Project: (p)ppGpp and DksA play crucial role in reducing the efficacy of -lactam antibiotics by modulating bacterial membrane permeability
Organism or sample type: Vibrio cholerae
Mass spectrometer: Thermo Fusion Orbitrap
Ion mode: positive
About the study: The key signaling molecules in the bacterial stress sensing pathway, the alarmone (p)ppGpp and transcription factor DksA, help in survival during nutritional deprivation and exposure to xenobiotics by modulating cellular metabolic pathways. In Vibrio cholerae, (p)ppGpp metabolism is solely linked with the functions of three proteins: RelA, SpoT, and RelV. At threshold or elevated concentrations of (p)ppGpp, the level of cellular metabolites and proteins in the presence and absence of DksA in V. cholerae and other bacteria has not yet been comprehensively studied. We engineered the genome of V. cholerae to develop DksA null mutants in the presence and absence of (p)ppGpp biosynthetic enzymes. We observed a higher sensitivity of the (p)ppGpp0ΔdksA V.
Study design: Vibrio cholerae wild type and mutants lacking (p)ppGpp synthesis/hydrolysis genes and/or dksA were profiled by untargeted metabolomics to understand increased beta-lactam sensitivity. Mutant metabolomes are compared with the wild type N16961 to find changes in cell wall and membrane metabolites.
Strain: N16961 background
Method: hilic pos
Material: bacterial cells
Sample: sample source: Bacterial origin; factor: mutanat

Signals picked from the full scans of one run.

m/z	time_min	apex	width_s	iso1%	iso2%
272.2333	1.46	2.8e4	14	-	-
138.9384	1.46	2.6e4	28	-	-
165.0509	1.46	2.2e4	25	-	-
174.1601	1.46	1.8e4	14	-	-
122.9246	1.46	1.8e4	27	-	-
245.1860	1.46	1.7e4	18	-	-
158.0125	1.46	1.6e4	23	-	-
164.9351	1.46	1.6e4	14	-	-
300.2646	1.46	1.4e4	16	-	-
330.2501	1.46	8.8e3	11	-	-
202.1802	1.46	5.8e3	67	-	-
164.0931	1.49	4.1e4	12	-	-
318.7196	1.49	2.3e4	18	-	-
188.8252	1.49	1.6e4	20	-	-
138.0914	1.49	1.5e4	14	-	-
792.5958	1.49	1.4e4	11	-	-
173.1285	1.49	1.4e4	20	-	-
272.1969	1.49	1.3e4	23	-	-
209.1649	1.49	1.3e4	21	-	-
398.6441	1.49	1.3e4	14	-	-
452.6078	1.49	1.2e4	14	-	-
526.5405	1.49	9.7e3	12	-	-
170.8544	1.49	9.0e3	14	-	-
200.0231	1.49	8.3e3	16	-	-
199.1692	1.49	8.0e3	30	-	-
220.9016	1.49	7.7e3	14	-	-
456.6026	1.49	7.6e3	11	-	-
137.1325	1.49	7.6e3	47	-	-
696.3717	1.49	7.0e3	11	-	-
324.7114	1.49	6.7e3	14	-	-
314.2174	1.49	6.4e3	12	-	-
765.5471	1.49	5.8e3	14	-	-
294.9295	1.49	5.5e3	7	-	-
189.0524	1.52	3.7e4	12	-	-
470.5792	1.52	2.7e4	16	-	-
186.8283	1.52	2.6e4	20	-	-
296.1354	1.52	2.4e4	21	-	-
202.1074	1.52	2.2e4	16	-	-
299.1984	1.52	1.8e4	27	-	-
472.5764	1.52	1.5e4	16	-	-
116.8910	1.52	1.5e4	21	-	-
488.5506	1.52	1.5e4	14	-	-
454.6050	1.52	1.5e4	14	-	-
466.5844	1.52	1.2e4	12	-	-
378.6752	1.52	1.2e4	14	-	-
123.0385	1.52	1.1e4	12	-	-
197.0687	1.52	9.7e3	11	-	-
236.9153	1.52	9.3e3	16	-	-
123.0719	1.52	9.2e3	11	-	-
380.6726	1.52	8.8e3	12	-	-
421.6684	1.52	8.7e3	12	-	-
513.5723	1.52	8.3e3	11	-	-
394.2833	1.52	8.2e3	30	-	-
530.5353	1.52	7.4e3	12	-	-
423.6658	1.52	7.1e3	11	-	-
304.7428	1.52	6.9e3	16	-	-
336.6907	1.55	6.2e4	18	-	-
234.9172	1.55	3.5e4	28	-	-
410.6233	1.55	3.4e4	18	-	-
320.7167	1.55	3.4e4	20	-	-
412.6206	1.55	3.0e4	16	-	-
396.6466	1.55	2.7e4	16	-	-
124.0524	1.55	2.5e4	14	-	-
544.5117	1.55	2.0e4	14	-	-
542.5143	1.55	1.9e4	16	-	-
408.6261	1.55	1.9e4	14	-	-
271.1307	1.55	1.5e4	32	-	-
562.4831	1.55	1.3e4	11	-	-
620.4414	1.55	1.1e4	12	-	-
616.4470	1.55	1.1e4	11	-	-
528.5378	1.55	1.0e4	12	-	-
636.4157	1.55	9.3e3	11	-	-
694.3741	1.55	9.3e3	11	-	-
604.4678	1.55	8.7e3	11	-	-
692.3768	1.55	8.7e3	11	-	-
474.5739	1.55	8.5e3	9	-	-
497.5982	1.55	8.4e3	11	-	-
435.6450	1.55	8.4e3	9	-	-
490.5481	1.55	7.8e3	11	-	-
396.8016	1.55	7.6e3	9	-	-
569.5337	1.55	7.1e3	7	-	-
992.1019	1.55	7.0e3	9	-	-
638.4129	1.55	6.7e3	11	-	-
676.4030	1.55	6.4e3	9	-	-
622.4395	1.55	6.4e3	11	-	-
71.0857	1.55	6.3e3	43	-	-
158.0965	1.55	6.0e3	37	-	-
256.2635	1.55	5.9e3	25	-	-
114.8940	1.58	4.2e4	23	-	-
313.2140	1.58	3.3e4	21	-	-
246.7840	1.58	2.1e4	18	-	-
139.9148	1.58	2.1e4	16	-	-
151.0965	1.58	2.0e4	18	-	-
560.4858	1.58	1.7e4	14	-	-
414.6180	1.58	1.7e4	14	-	-
546.5091	1.58	1.5e4	12	-	-
361.7124	1.58	1.5e4	14	-	-
558.4885	1.58	1.4e4	12	-	-
537.2596	1.58	1.2e4	12	-	-
213.8473	1.58	1.2e4	14	-	-
